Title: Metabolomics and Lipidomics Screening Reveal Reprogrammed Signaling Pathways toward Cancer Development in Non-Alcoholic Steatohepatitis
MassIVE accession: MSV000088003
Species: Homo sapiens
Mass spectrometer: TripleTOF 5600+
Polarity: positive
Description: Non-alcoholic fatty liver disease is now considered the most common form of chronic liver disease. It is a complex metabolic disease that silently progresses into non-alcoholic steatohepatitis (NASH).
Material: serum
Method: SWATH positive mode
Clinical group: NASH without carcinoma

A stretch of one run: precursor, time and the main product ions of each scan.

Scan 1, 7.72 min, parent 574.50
mz = np.array([560.3250, 543.3033, 565.2834, 561.3275, 571.2700, 558.2549, 570.3549, 557.2734, 564.3259, 556.3434, 557.3306, 544.3088, 133.0872, 523.2766, 562.3325, 553.2280, 551.2092, 572.3420, 555.3033, 569.2332, 569.8031, 545.3127])
intensity = np.array([100, 64, 40, 39, 30, 23, 23, 22, 21, 19, 18, 16, 15, 15, 15, 14, 14, 13, 12, 11, 11, 11])

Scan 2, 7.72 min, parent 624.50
mz = np.array([603.7927, 604.2930, 574.2927, 604.7962, 614.7843, 610.3527, 615.2812, 605.3222, 445.2509, 612.3209, 622.7667, 610.1815, 622.3568, 613.3174, 544.2366, 431.1523, 588.3674, 355.0671, 403.1594, 615.7846, 611.3475, 619.3111])
intensity = np.array([100, 69, 39, 36, 35, 34, 33, 32, 27, 26, 23, 23, 22, 14, 13, 12, 12, 12, 12, 11, 11, 11])

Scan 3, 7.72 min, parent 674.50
mz = np.array([666.3780, 649.3760, 667.3949, 653.3865, 663.3862, 671.3549, 652.3715, 668.3654, 657.2684, 664.3651, 657.3303, 650.3635, 659.2797, 656.3568, 654.3753, 655.3307, 672.3406, 642.3930, 658.3052, 660.2928, 651.3743, 671.2700])
intensity = np.array([100, 49, 47, 42, 42, 31, 29, 29, 28, 27, 25, 24, 22, 21, 20, 20, 19, 19, 19, 19, 18, 18])

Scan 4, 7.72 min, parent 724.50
mz = np.array([685.4268, 707.4138, 708.4048, 686.4318, 709.4191, 697.4338, 711.4112, 715.9033, 721.3895, 701.2979, 715.3961, 710.4128, 712.3854, 716.1430, 715.6448, 717.3620, 698.4510, 704.4019, 716.3958, 667.4127, 705.4003, 713.3958])
intensity = np.array([100, 100, 46, 33, 31, 27, 25, 23, 22, 21, 19, 19, 15, 15, 15, 13, 12, 12, 12, 11, 11, 11])

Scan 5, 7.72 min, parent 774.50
mz = np.array([753.4163, 767.4294, 765.4116, 754.4133, 768.4198, 766.4076, 752.4420, 760.4133, 757.4545, 755.4142, 758.4290, 751.4199, 758.2205, 756.4139, 763.4383, 759.2509, 760.2102, 739.4476, 764.4550, 727.4230, 760.9504, 753.9923])
intensity = np.array([100, 78, 70, 58, 57, 39, 38, 37, 35, 32, 32, 30, 30, 29, 27, 27, 26, 26, 24, 22, 21, 21])

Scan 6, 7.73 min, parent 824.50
mz = np.array([808.4892, 818.4774, 810.4804, 796.4902, 809.5090, 819.4825, 794.4809, 820.4889, 816.4665, 797.4976, 814.3822, 811.4809, 803.4481, 806.4928, 821.4865, 812.4337, 807.4416, 811.4141, 805.3013, 806.4257, 821.3242, 790.4769])
intensity = np.array([100, 83, 50, 49, 45, 37, 33, 32, 30, 27, 19, 18, 17, 16, 14, 14, 14, 13, 13, 13, 12, 12])

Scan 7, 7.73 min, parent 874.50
mz = np.array([860.4814, 861.4852, 838.5017, 854.4976, 864.4976, 839.5137, 865.4741, 855.4953, 862.4921, 852.5225, 874.5040, 274.0915, 850.4453, 851.4421, 869.3491, 859.4579, 853.5208, 871.4855, 859.9405, 868.5253, 863.4940, 868.8535])
intensity = np.array([100, 59, 51, 42, 33, 32, 24, 24, 23, 23, 19, 17, 16, 14, 13, 12, 12, 11, 11, 11, 10, 8])

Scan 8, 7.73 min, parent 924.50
mz = np.array([906.4863, 908.4792, 904.4460, 918.5030, 909.4804, 905.5450, 910.4855, 905.4601, 911.4569, 915.1658, 914.4331, 903.4471, 907.4907, 902.4633, 900.9931, 911.9264, 915.4529, 912.4241, 904.1230, 914.1661, 912.7128, 909.2246])
intensity = np.array([100, 70, 61, 50, 47, 46, 42, 41, 40, 36, 35, 35, 29, 29, 28, 27, 27, 26, 25, 24, 23, 22])

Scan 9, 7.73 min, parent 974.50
mz = np.array([971.5626, 953.8494, 954.1804, 972.5556, 953.5203, 967.1810, 954.5158, 961.5148, 959.5552, 967.5285, 968.1917, 974.5094, 949.5807, 967.8673, 950.5735, 961.1738, 954.8506, 963.5501, 952.4721, 966.8448, 966.1703, 968.8413])
intensity = np.array([100, 81, 66, 62, 50, 43, 41, 32, 30, 27, 27, 25, 23, 23, 22, 22, 22, 19, 18, 17, 16, 15])

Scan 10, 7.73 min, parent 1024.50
mz = np.array([1005.5485, 1020.5202, 1003.5632, 1006.5399, 1021.5134, 1019.5601, 1001.5493, 1007.5339, 1004.6063, 1017.5596, 1010.5480, 1022.4893, 1004.4583, 991.5630, 1014.4546, 1019.4203, 1008.5692, 1002.4966, 1004.5336, 949.5560, 988.8099, 1016.6001])
intensity = np.array([100, 86, 79, 73, 59, 38, 34, 33, 28, 24, 21, 20, 15, 14, 14, 14, 13, 13, 13, 12, 12, 11])

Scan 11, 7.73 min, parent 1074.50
mz = np.array([869.3353, 1056.6090, 740.2959, 926.3353, 1055.5408, 1072.5546, 1060.6401, 1068.1171, 1070.6147, 852.2975, 1057.6167, 927.3506, 1054.5842, 824.2906, 741.2850, 1069.0588, 870.3341, 1061.6653, 1062.6166, 1067.5356, 1063.5712, 1061.4941])
intensity = np.array([100, 94, 83, 83, 65, 60, 60, 55, 49, 49, 43, 42, 42, 41, 41, 36, 34, 34, 34, 32, 32, 32])

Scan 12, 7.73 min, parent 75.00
mz = np.array([59.0496, 53.0029, 69.0434, 60.0522, 67.0581, 61.0359, 72.0823, 50.0209, 63.9981, 60.0803, 58.0640, 71.0548])
intensity = np.array([100, 25, 16, 14, 11, 9, 6, 5, 4, 4, 4, 3])

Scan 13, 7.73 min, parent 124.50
mz = np.array([118.0857, 58.0643, 59.0483, 59.0706, 77.0383, 119.0856, 79.0505, 121.0265, 73.0632, 65.0381, 72.0798, 91.0521, 55.0535, 78.0419, 81.0682, 122.0975, 94.0532, 84.9564, 70.0662, 51.0245, 120.0756, 93.0586])
intensity = np.array([100, 68, 32, 26, 20, 19, 18, 17, 14, 13, 13, 12, 10, 9, 9, 8, 7, 6, 6, 5, 5, 5])

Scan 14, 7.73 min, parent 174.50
mz = np.array([162.1148, 149.0254, 170.1026, 135.0425, 73.0645, 105.0713, 130.0743, 105.0341, 135.1048, 163.0387, 77.0394, 133.0636, 84.9623, 163.1227, 103.0419, 172.1097, 79.0553, 93.0665, 91.0554, 160.1069, 107.0841, 133.1013])
intensity = np.array([100, 81, 59, 53, 48, 40, 37, 33, 33, 33, 31, 30, 30, 28, 28, 26, 26, 25, 25, 23, 23, 23])

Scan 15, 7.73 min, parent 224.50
mz = np.array([216.1585, 149.0231, 100.0742, 205.1574, 134.0598, 165.0528, 217.1639, 159.0643, 177.0541, 121.0282, 93.0711, 147.0704, 219.1776, 217.1059, 222.1111, 193.1341, 119.0496, 160.0985, 199.1703, 177.1226, 214.0889, 145.1015])
intensity = np.array([100, 79, 79, 50, 40, 37, 29, 24, 19, 18, 17, 17, 17, 16, 16, 16, 15, 15, 15, 15, 15, 14])

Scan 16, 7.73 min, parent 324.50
mz = np.array([321.1315, 319.1203, 303.1371, 311.1760, 89.0579, 133.0856, 305.1470, 301.1383, 197.9308, 317.2100, 86.0589, 291.6823, 317.1223, 112.8940, 311.2062, 283.1757, 195.1146, 150.0884, 274.0679, 217.0947, 307.1625, 306.1826])
intensity = np.array([100, 91, 71, 69, 65, 65, 61, 61, 56, 55, 49, 48, 46, 42, 42, 42, 42, 42, 41, 41, 37, 35])

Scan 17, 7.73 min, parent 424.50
mz = np.array([415.2526, 133.0852, 416.2580, 89.0584, 177.1113, 221.1382, 417.2589, 371.2257, 327.1974, 419.7584, 409.1827, 134.0886, 265.1617, 420.2535, 401.2553, 419.2583, 178.1151, 418.2633, 86.0591, 131.0696])
intensity = np.array([100, 48, 41, 28, 26, 10, 9, 8, 6, 6, 5, 5, 4, 4, 4, 3, 3, 3, 3, 3])

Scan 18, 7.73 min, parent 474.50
mz = np.array([453.2102, 455.2426, 454.2154, 472.2762, 456.2520, 467.1935, 457.2397, 445.1265, 341.0218])
intensity = np.array([100, 36, 29, 12, 11, 7, 4, 3, 3])

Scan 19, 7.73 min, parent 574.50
mz = np.array([560.3275, 543.2996, 561.3279, 565.2759, 571.2581, 570.3556, 557.2581, 557.3191, 572.3430, 556.3360, 133.0867, 551.2176, 562.3157, 544.3095, 550.3112, 564.3135, 555.2790, 563.3374, 550.7674, 568.3149, 566.2850, 558.2590])
intensity = np.array([100, 60, 55, 38, 32, 30, 28, 21, 21, 20, 19, 18, 18, 17, 16, 15, 14, 13, 13, 12, 12, 12])

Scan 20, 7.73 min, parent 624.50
mz = np.array([603.7910, 604.2923, 614.7823, 615.2811, 574.2936, 604.7948, 445.2510, 622.7687, 605.2995, 615.7841, 403.1615, 544.2384, 431.1542, 120.0799, 575.2959, 284.0881, 302.0976, 562.2523, 446.2564, 616.2852, 610.3547, 421.1687])
intensity = np.array([100, 90, 67, 61, 58, 55, 51, 42, 28, 20, 20, 20, 19, 17, 17, 16, 15, 14, 13, 13, 12, 10])

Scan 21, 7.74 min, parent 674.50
mz = np.array([666.3819, 667.3984, 657.2640, 649.3586, 653.3846, 652.3618, 668.3861, 652.7325, 651.3625, 656.3365, 654.3163, 650.3817, 658.3277, 653.2413, 669.3762, 664.3760, 671.2609, 659.2670, 642.3961, 655.3492, 671.3347, 672.3405])
intensity = np.array([100, 77, 67, 50, 48, 48, 44, 43, 38, 36, 34, 32, 31, 31, 31, 30, 27, 26, 25, 22, 21, 20])

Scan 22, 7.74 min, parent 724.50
mz = np.array([707.4099, 685.4276, 708.4091, 709.4141, 721.3815, 711.4206, 715.8953, 701.2985, 710.4235, 686.4287, 712.3782, 715.3907, 705.4015, 703.3038, 713.4061, 715.6371, 714.3926, 697.4371, 704.3237, 718.3267, 719.4111, 721.9160])
intensity = np.array([100, 73, 50, 31, 28, 24, 20, 20, 20, 19, 19, 19, 17, 17, 16, 15, 14, 13, 12, 12, 11, 11])

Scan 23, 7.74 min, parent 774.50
mz = np.array([753.4164, 767.4142, 765.3989, 754.4073, 769.3578, 768.8521, 768.4158, 758.4132, 764.4461, 766.4306, 755.3928, 757.4421, 763.4362, 769.8580, 759.4238, 758.2275, 759.2243, 752.4462, 753.9731, 756.4270, 727.4330, 769.4282])
intensity = np.array([100, 85, 85, 82, 76, 75, 53, 50, 46, 46, 44, 44, 43, 40, 33, 32, 30, 29, 26, 26, 25, 25])

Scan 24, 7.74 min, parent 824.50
mz = np.array([818.4758, 808.4922, 809.4947, 819.4914, 820.5034, 811.4560, 796.4944, 812.4468, 822.4897, 813.4177, 817.4620, 821.5075, 816.4747, 797.5229, 814.4361, 810.5117, 794.4785, 805.4696, 809.0129, 798.5104, 807.4833, 803.3181])
intensity = np.array([100, 91, 53, 40, 35, 34, 33, 31, 24, 23, 23, 23, 23, 22, 22, 21, 20, 19, 17, 17, 16, 16])

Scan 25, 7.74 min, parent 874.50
mz = np.array([860.4850, 861.4848, 864.4658, 854.4960, 838.4973, 862.4888, 855.4952, 852.5145, 839.5125, 274.0911, 859.9404, 865.4655, 853.5080, 863.4902, 850.4597, 871.4290, 292.1060, 869.3360, 866.5161, 857.4616, 858.4474, 850.8773])
intensity = np.array([100, 51, 50, 48, 41, 35, 26, 25, 24, 17, 16, 16, 15, 13, 13, 11, 11, 10, 9, 9, 9, 9])

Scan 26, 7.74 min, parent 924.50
mz = np.array([908.5005, 905.5341, 915.4789, 907.5468, 906.4941, 911.4555, 912.4861, 903.4632, 903.3231, 920.5585, 919.5027, 917.4747, 905.4643, 901.4976, 920.4616, 909.5065, 914.1884, 914.5988, 910.4498, 907.2482, 916.4490, 904.9628])
intensity = np.array([100, 55, 43, 40, 39, 38, 36, 30, 29, 27, 27, 25, 25, 24, 23, 23, 23, 23, 22, 22, 20, 20])

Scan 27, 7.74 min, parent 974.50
mz = np.array([953.8546, 954.1877, 953.5151, 971.5522, 972.5571, 967.5260, 966.5012, 967.1831, 968.5139, 961.5175, 967.8599, 954.5191, 974.5089, 960.8439, 968.1885, 961.1750, 959.5552, 954.8637, 961.8558, 950.5958, 949.5807, 966.8365])
intensity = np.array([100, 90, 88, 86, 73, 72, 59, 56, 53, 53, 47, 46, 38, 38, 37, 36, 33, 31, 26, 25, 24, 22])

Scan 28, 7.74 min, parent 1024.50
mz = np.array([1020.5084, 1021.5123, 1005.5367, 1022.5156, 1003.5471, 1006.5309, 1007.5331, 1004.5768, 1004.5200, 1019.5537, 1015.4536, 1017.6050, 1001.5614])
intensity = np.array([100, 60, 18, 18, 14, 7, 6, 5, 4, 3, 3, 3, 3])

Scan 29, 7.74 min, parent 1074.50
mz = np.array([1056.5981, 1061.6321, 1072.6038, 1057.6085, 740.2908, 869.3199, 1058.4988, 1060.6301, 1064.4250, 1058.4220, 1058.6176, 1064.4673, 1070.6129, 1059.4348, 1066.5804, 1054.5018, 1067.4883, 1059.5087, 1071.6124, 1061.4720, 1058.8690, 1063.5353])
intensity = np.array([100, 69, 67, 62, 58, 54, 49, 44, 44, 43, 41, 40, 37, 37, 33, 31, 31, 30, 28, 26, 26, 25])

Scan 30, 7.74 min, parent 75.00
mz = np.array([59.0496, 69.0434, 61.0293, 53.0014, 60.0474, 53.0369, 60.0833, 72.0802, 70.0655, 58.0660, 55.0522])
intensity = np.array([100, 23, 19, 14, 14, 7, 7, 4, 4, 4, 3])
